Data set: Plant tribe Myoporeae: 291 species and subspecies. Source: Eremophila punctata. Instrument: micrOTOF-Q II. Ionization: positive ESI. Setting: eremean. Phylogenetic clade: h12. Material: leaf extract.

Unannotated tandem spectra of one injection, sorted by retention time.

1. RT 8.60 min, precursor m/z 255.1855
159.1179 999
85.0650 690
161.1331 409
201.1660 346
119.0853 274
135.1156 246
95.0871 215
177.1633 215
160.1187 196
105.0703 188

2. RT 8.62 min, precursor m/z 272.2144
159.1162 999
161.1336 590
85.0640 539
201.1640 534
95.0840 274
121.0996 200
105.0695 197
219.1734 171
119.0868 167
177.1611 151

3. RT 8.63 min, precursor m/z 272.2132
159.1160 999
201.1648 599
85.0641 543
161.1318 450
177.1638 328
135.1170 238
125.0978 232
95.0866 229
219.1764 224
105.0692 200

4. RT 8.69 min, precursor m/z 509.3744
237.1844 999
219.1734 605
238.1899 224
255.1942 108
220.1758 88
201.1587 74
123.0781 60
279.1842 50
367.1794 45
161.1441 43

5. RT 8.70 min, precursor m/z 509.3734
237.1840 999
219.1751 523
255.1904 233
238.1892 190
220.1765 124
85.0627 50
237.1054 44
147.0410 43
201.1655 34
224.0377 34

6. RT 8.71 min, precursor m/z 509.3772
237.1839 999
219.1731 744
238.1898 312
220.1745 109
255.2040 80
256.1991 77
201.1668 69
443.8805 58
283.1202 51
205.1605 47

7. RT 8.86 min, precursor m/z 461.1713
195.0671 999
181.0847 550
235.0971 481
431.1714 475
263.0938 291
166.0627 127
432.1781 107
196.0657 106
236.0982 99
197.0791 91

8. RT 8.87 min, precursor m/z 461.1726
195.0639 999
181.0875 551
235.0950 490
431.1694 371
263.0937 257
432.1702 117
196.0659 116
197.0820 102
236.1047 92
207.1098 68

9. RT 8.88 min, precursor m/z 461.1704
195.0653 999
181.0876 905
235.0974 783
431.1742 584
263.0905 317
432.1711 182
166.0642 170
182.0858 151
196.0702 132
236.0986 95

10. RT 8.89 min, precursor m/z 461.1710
195.0653 999
235.0968 975
181.0875 812
431.1719 629
263.0889 493
432.1719 161
196.0658 155
169.0882 137
197.0749 131
166.0620 128

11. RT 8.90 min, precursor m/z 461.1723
195.0652 999
235.0963 767
181.0865 749
431.1632 448
263.0921 324
166.0591 129
432.1844 127
197.0804 99
236.0990 95
207.0999 85

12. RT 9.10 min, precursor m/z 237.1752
149.0961 999
219.1736 467
163.1137 420
111.0812 415
123.1164 377
81.0705 356
109.1022 280
204.1483 259
107.0850 258
93.0702 247

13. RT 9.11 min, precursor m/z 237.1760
149.0951 999
219.1761 679
123.1162 439
111.0814 401
163.1128 286
204.1474 273
119.0832 236
93.0692 228
81.0709 224
121.1032 210

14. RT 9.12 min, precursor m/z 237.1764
149.0964 999
123.1168 585
219.1745 396
111.0808 316
81.0709 235
163.1110 219
204.1536 186
95.0866 182
107.0862 172
189.1275 136

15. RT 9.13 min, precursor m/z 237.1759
149.0958 999
219.1738 559
123.1177 534
111.0803 460
163.1118 269
93.0698 263
161.1343 238
204.1501 218
121.0998 201
81.0693 196

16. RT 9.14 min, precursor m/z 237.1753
149.0961 999
219.1755 520
123.1170 416
107.0851 231
93.0699 222
204.1512 203
111.0820 192
163.1121 185
135.1156 147
95.0842 140

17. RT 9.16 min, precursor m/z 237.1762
149.0966 999
219.1763 642
123.1179 468
163.1131 400
111.0807 374
204.1514 286
81.0688 267
161.1308 257
135.1154 213
121.1017 212

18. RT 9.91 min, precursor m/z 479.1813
207.1027 999
195.0651 300
267.1151 251
176.0822 248
208.1066 130
249.1110 122
99.0447 109
231.0991 107
177.0872 102
192.0791 91

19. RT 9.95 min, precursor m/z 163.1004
107.0491 999
108.0528 145
77.0395 126
79.0563 75
91.0544 55

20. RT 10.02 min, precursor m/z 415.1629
151.0759 999
181.0883 233
195.0571 191
385.1599 156
219.0968 149
165.0524 130
152.0842 102
189.0870 65
209.0924 61
217.0857 58

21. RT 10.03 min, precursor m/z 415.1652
151.0756 999
181.0864 284
385.1647 110
189.0898 109
415.1678 109
152.0778 101
195.0630 80
165.0513 80
219.0951 75
249.1060 68

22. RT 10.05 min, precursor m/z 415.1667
151.0743 999
181.0855 250
195.0649 202
385.1654 179
152.0759 100
219.1064 90
165.0548 69
189.0928 54
329.1791 54
415.1676 53

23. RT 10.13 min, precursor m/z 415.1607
151.0752 999
181.0851 428
385.1663 131
189.0872 130
217.0855 120
165.0509 116
219.1016 105
195.0621 102
182.0889 78
386.1686 77

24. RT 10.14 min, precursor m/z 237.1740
219.1727 999
204.1505 901
111.0802 733
189.1265 410
97.0649 250
147.1158 233
220.1738 215
135.0808 169
121.1005 163
163.1140 161

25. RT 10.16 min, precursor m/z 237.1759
219.1742 999
204.1500 647
111.0808 579
189.1269 311
97.0648 205
163.1113 183
220.1771 175
205.1525 133
147.1187 130
109.1016 109

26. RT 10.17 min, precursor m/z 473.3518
219.1767 999
237.1830 687
220.1751 169
238.1891 130
290.1518 57
162.1942 56
455.3209 50

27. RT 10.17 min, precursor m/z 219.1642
204.1510 999
189.1270 790
111.0803 771
163.1105 269
97.0638 227
135.0793 221
147.1148 205
105.0688 162
109.1001 141
161.0944 133

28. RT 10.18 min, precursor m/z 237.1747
219.1745 999
204.1512 800
111.0805 588
189.1271 354
147.1157 209
163.1106 199
97.0654 195
220.1773 191
205.1525 131
135.0811 120

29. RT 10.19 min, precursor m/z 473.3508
219.1738 999
237.1845 707
220.1795 165
238.1882 138

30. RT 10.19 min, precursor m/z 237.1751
219.1740 999
204.1504 739
111.0802 557
189.1276 299
97.0647 176
163.1112 170
220.1775 153
147.1171 151
205.1550 114
135.0803 106

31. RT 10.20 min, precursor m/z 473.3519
219.1738 999
237.1876 742
220.1787 228
238.1904 97
221.1922 36
129.0719 32

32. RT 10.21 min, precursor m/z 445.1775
181.0868 999
209.0800 443
195.0661 378
219.1010 255
354.1495 171
219.1359 145
182.0856 110
359.1611 110
427.1705 96
231.0633 84

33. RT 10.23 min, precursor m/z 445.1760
181.0865 999
209.0799 566
195.0646 244
219.1007 232
359.1495 132
354.1420 108
182.0907 101
427.1852 86
344.1301 84
328.1271 83

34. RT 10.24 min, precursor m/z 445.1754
181.0860 999
209.0819 370
195.0657 220
219.1006 212
359.1496 169
182.0885 134
427.1834 98
247.0959 91
221.0763 89
210.0863 72

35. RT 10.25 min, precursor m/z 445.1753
181.0863 999
209.0822 410
195.0658 176
219.1017 162
359.1518 125
182.0898 101
427.1703 74
247.0911 67
328.1365 59
399.1808 49

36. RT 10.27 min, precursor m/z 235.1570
219.1745 999
149.0954 879
204.1518 762
111.0804 494
189.1298 277
121.0965 240
163.1107 209
109.1012 204
97.0648 176
135.0807 157

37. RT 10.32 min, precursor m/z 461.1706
195.0648 999
181.0859 342
247.0950 253
207.0974 215
189.0910 143
247.1266 137
205.0836 95
275.1011 86
196.0665 79
248.1002 73

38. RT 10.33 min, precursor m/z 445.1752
181.0856 999
195.0668 313
219.1005 192
209.0801 166
182.0860 138
247.0987 123
359.1562 70
415.1779 69
204.0817 64
220.1132 62

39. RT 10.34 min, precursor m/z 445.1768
181.0861 999
195.0652 350
219.1026 287
445.1815 158
247.0945 150
415.1727 118
182.0903 116
188.0807 89
209.0843 77
249.1094 64

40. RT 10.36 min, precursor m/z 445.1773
181.0860 999
195.0657 226
219.1026 194
247.0956 119
415.1748 106
182.0893 90
188.0813 66
249.1142 54
196.0691 36

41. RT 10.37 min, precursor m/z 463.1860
195.0641 999
181.0869 575
247.0937 521
207.1021 207
277.1049 195
445.1826 190
235.1092 149
196.0683 148
191.1101 110
233.1199 99

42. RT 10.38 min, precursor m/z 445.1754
181.0858 999
195.0655 235
219.1013 217
247.0966 152
415.1747 125
182.0893 98
249.1113 69
188.0831 51
196.0674 36
416.1794 34

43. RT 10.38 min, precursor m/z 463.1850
195.0658 999
181.0838 513
247.0964 427
445.1896 215
219.0994 154
233.1195 153
207.1048 129
277.1079 123
235.0925 117
196.0694 110

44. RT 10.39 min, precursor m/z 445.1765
181.0862 999
195.0657 243
219.1029 189
247.0964 153
415.1750 112
182.0893 93
249.1118 60
188.0843 57
220.1050 32

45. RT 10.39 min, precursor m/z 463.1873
195.0657 999
181.0859 685
247.0974 376
445.1831 221
196.0702 168
233.1192 160
219.1037 150
277.1023 128
384.1583 128
248.1021 122

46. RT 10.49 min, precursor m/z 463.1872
195.0659 999
181.0864 504
247.0976 443
445.1868 170
277.1085 135
235.0991 124
233.1175 111
196.0694 106
415.1792 95
202.0980 81

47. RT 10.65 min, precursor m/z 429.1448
181.0861 999
182.0900 212
203.0728 192
231.0639 155
173.0591 139
338.1122 139
399.1412 119
195.0673 93
165.0492 88
179.0368 77

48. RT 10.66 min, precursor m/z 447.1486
181.0856 999
195.0652 289
219.1006 254
182.0891 251
179.0335 190
247.0967 170
445.1926 99
248.0993 81
220.1058 78
165.0551 72

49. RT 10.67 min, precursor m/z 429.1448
181.0851 999
179.0332 196
231.0673 171
203.0681 129
399.1397 128
173.0639 125
165.0564 124
182.0889 103
232.0665 82
195.0687 73

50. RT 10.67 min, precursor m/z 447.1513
181.0855 999
179.0345 324
195.0658 248
247.0946 240
219.1024 220
231.0659 181
182.0903 168
415.1702 119
445.1876 116
196.0726 94

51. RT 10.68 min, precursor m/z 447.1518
181.0845 999
179.0338 652
219.0973 332
195.0656 265
231.0639 251
368.1227 187
165.0573 185
182.0911 185
247.0951 184
399.1455 125

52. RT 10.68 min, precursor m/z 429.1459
181.0863 999
231.0635 269
179.0325 232
203.0695 187
173.0599 181
165.0528 174
399.1447 143
182.0893 122
233.0781 59
195.0603 58

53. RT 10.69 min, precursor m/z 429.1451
181.0857 999
231.0674 209
179.0334 186
165.0540 154
182.0877 148
173.0602 128
203.0723 128
399.1417 98
233.0808 81
195.0637 59

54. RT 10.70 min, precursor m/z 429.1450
181.0856 999
179.0336 235
203.0705 191
231.0664 186
173.0584 110
165.0528 105
399.1458 105
182.0885 100
232.0677 71
233.0791 60

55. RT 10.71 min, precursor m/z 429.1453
181.0864 999
231.0645 238
179.0344 160
203.0684 157
165.0541 143
173.0602 113
182.0897 109
399.1455 108
233.0875 43
195.0686 41

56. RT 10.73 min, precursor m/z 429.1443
181.0863 999
231.0659 273
179.0355 197
165.0532 165
203.0710 165
173.0586 122
399.1417 110
233.0772 94
182.0899 79
204.0783 36

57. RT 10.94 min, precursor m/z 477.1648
261.0749 999
279.0835 879
384.1591 556
195.0674 466
181.0875 403
247.0961 306
235.0942 256
291.0858 222
264.0609 164
415.1880 139

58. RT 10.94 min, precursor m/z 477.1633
261.0802 999
279.0891 846
181.0855 476
195.0659 465
384.1567 437
247.0923 310
264.0628 248
246.0540 210
262.0729 209
235.0927 176

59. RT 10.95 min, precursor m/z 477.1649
261.0766 999
279.0860 862
181.0843 448
195.0638 411
247.0963 301
262.0797 256
384.1531 248
385.1627 161
233.0794 148
415.1826 147

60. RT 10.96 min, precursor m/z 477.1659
261.0766 999
279.0892 670
195.0663 493
181.0862 404
384.1591 282
247.0951 235
262.0819 226
415.1909 202
280.0915 177
196.0638 130

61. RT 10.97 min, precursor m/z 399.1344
135.0434 999
181.0860 312
195.0680 205
369.1286 181
173.0581 173
165.0531 152
201.0618 151
149.0233 97
136.0450 89
151.0745 82

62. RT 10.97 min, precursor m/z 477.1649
261.0742 999
279.0860 569
384.1522 374
181.0862 317
195.0652 284
247.0934 218
249.1223 159
235.0947 149
415.1725 136
264.0627 131

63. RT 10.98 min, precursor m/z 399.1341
135.0438 999
181.0862 393
136.0473 169
201.0579 168
195.0653 155
165.0606 142
369.1354 130
173.0646 99
182.0846 85
249.0999 82

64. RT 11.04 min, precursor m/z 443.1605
181.0838 999
195.0667 447
247.0966 241
166.0626 194
182.0860 165
324.1291 84
415.1674 79
216.0739 75
249.1128 75
366.1424 70

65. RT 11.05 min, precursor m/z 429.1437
181.0851 999
179.0312 249
165.0530 208
231.0644 186
173.0583 139
399.1476 107
203.0691 103
195.0660 58
182.0864 51
400.1409 44

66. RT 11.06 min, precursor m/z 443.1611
181.0862 999
195.0643 433
247.1000 362
166.0633 175
219.0969 121
182.0936 100
216.0818 91
248.1068 82
136.0640 67
415.1814 66

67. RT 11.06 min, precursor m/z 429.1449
181.0854 999
165.0536 281
179.0343 222
231.0666 187
203.0701 178
173.0595 154
399.1455 134
182.0881 124
233.0784 63
195.0686 47

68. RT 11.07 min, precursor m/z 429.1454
181.0853 999
165.0547 288
231.0643 256
179.0343 207
203.0704 162
173.0591 131
399.1416 121
182.0896 108
195.0629 84
233.0806 66

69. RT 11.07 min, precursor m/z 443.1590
181.0860 999
195.0653 410
247.1016 288
166.0645 245
415.1750 139
182.0892 117
275.0911 102
217.0835 78
219.1026 71
216.0738 66

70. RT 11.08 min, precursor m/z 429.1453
181.0860 999
165.0551 399
231.0651 227
203.0683 154
399.1443 150
179.0347 145
173.0595 115
182.0867 99
195.0623 93
233.0827 61

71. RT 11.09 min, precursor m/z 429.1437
181.0860 999
165.0544 410
179.0332 216
231.0661 173
203.0704 167
399.1434 162
173.0599 129
182.0891 109
195.0650 94
166.0569 58

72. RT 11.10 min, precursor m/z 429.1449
181.0860 999
165.0551 592
179.0331 205
231.0677 180
203.0717 154
399.1439 151
182.0875 145
173.0610 117
195.0655 115
233.0775 82

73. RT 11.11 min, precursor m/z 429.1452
181.0862 999
165.0544 746
231.0636 244
179.0337 218
399.1442 173
195.0649 168
173.0597 164
182.0882 123
203.0712 122
166.0575 95

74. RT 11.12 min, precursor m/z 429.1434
181.0856 999
165.0543 828
231.0658 266
195.0637 234
179.0333 219
399.1403 199
203.0694 158
173.0598 135
182.0887 112
166.0582 98

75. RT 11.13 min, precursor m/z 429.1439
165.0546 999
181.0856 962
195.0655 253
399.1440 223
203.0708 201
231.0657 201
179.0354 193
166.0575 103
173.0608 101
182.0893 99

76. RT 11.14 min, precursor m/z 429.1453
165.0547 999
181.0866 729
195.0655 225
231.0645 201
399.1420 172
179.0332 157
166.0581 123
173.0596 112
219.1013 106
203.0697 102

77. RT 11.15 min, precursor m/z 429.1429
165.0555 999
181.0865 570
195.0644 290
399.1424 173
231.0658 144
179.0331 130
219.0997 111
203.0702 107
166.0590 92
182.0886 79

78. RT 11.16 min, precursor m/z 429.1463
165.0541 999
181.0860 522
195.0646 314
399.1433 195
231.0642 144
179.0333 126
203.0677 109
219.0995 96
166.0557 79
173.0612 66

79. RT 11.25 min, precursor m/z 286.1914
147.1160 999
109.1000 727
105.0705 282
119.0878 278
99.0460 266
175.1133 181
145.1014 176
71.0498 171
107.0838 160
81.0710 150

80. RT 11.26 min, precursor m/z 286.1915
147.1161 999
109.1009 518
99.0429 400
105.0691 399
93.0697 252
133.1019 163
119.0834 149
148.1197 149
131.0826 132
175.1184 116

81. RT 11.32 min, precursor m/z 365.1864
173.0950 999
175.1092 909
191.1083 773
147.1173 655
145.0993 589
283.1676 579
201.0918 445
135.0778 412
119.0842 373
109.0648 372

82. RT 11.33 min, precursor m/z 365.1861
175.1117 999
173.0960 884
147.1165 612
145.1014 609
191.1078 595
283.1658 470
135.0793 456
201.0906 451
157.0993 403
265.1612 389

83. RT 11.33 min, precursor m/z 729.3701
329.1748 999
347.1850 863
311.1635 430
330.1770 236
348.1855 211
301.1804 199
365.1969 192
312.1674 77
319.1855 61
283.1693 51

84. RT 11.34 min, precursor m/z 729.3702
329.1741 999
347.1848 892
311.1629 393
348.1880 201
330.1770 197
301.1771 193
365.1976 174
312.1672 82
283.1712 64
175.1118 50

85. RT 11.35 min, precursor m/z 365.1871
173.0968 999
191.1066 952
175.1117 912
283.1701 829
145.1015 815
161.0584 622
147.1151 618
201.0889 522
135.0794 517
109.0637 448

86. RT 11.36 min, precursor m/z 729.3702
329.1731 999
347.1848 851
311.1648 306
365.1960 207
348.1865 204
301.1795 190
330.1801 179
283.1687 75
312.1663 64
319.1883 62

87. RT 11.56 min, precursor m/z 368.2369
297.1846 999
187.1157 429
211.1113 398
205.1207 390
315.1918 372
269.1884 321
298.1873 274
145.0985 235
212.1126 212
206.1227 211

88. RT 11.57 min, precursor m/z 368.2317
297.1830 999
211.1092 617
187.1104 557
205.1258 461
159.1136 344
298.1869 258
177.1290 232
145.0983 213
175.1115 194
315.1939 189

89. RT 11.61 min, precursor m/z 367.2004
177.1265 999
285.1824 668
175.1089 526
173.0965 445
191.1057 432
159.1150 396
297.1841 349
135.0801 314
295.1681 293
187.1119 289

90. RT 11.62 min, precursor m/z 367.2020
177.1277 999
285.1846 698
173.0986 359
135.0785 352
191.1051 349
175.1109 348
295.1686 328
267.1722 325
313.1808 325
159.1171 316

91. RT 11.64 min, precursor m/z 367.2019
177.1279 999
285.1841 758
313.1783 386
173.0956 383
135.0806 341
175.1104 333
159.1158 331
267.1723 287
149.1303 267
95.0851 253

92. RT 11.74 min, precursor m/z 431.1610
181.0863 999
204.0783 683
81.0330 561
189.0920 544
233.0792 456
263.0867 331
298.1199 318
219.1000 294
195.0638 251
165.0585 248

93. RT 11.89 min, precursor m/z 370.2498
299.1994 999
213.1272 451
205.1231 296
271.2061 256
177.1269 215
300.2017 190
159.1186 172
187.1094 151
214.1270 108
119.0821 93

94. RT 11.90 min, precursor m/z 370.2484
299.1995 999
213.1255 433
205.1215 301
281.1899 204
300.2095 192
231.1340 184
187.1166 158
159.1148 144
271.1994 120
177.1287 113

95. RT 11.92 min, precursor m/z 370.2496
299.1985 999
213.1252 366
300.2028 269
205.1288 240
187.1446 154
206.1198 153
95.0853 148
271.2072 136
177.1255 135
187.1158 128

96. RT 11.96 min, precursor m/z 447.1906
219.1031 999
181.0836 790
231.1037 266
204.0823 228
358.1412 210
81.0361 201
261.1134 191
233.1171 165
411.1800 144
249.1236 136

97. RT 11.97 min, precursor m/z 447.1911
219.1008 999
181.0855 708
231.1014 291
358.1380 222
220.1060 191
81.0318 182
204.0780 170
249.1092 101
261.1107 97
233.1176 92

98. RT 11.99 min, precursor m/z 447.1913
219.1016 999
181.0852 922
231.1007 390
358.1383 326
204.0779 276
81.0330 212
249.1076 177
220.1043 173
380.1617 150
261.1110 133

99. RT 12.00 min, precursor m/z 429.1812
181.0870 999
219.1009 431
231.1023 430
358.1421 428
365.1357 352
359.1518 293
380.1629 293
411.1776 245
166.0636 240
368.1564 231

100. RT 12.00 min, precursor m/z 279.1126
204.0788 999
188.0827 591
219.1014 470
231.1030 301
189.0883 150
189.0521 122
218.0895 95
173.0595 85
233.1071 78
159.0815 73
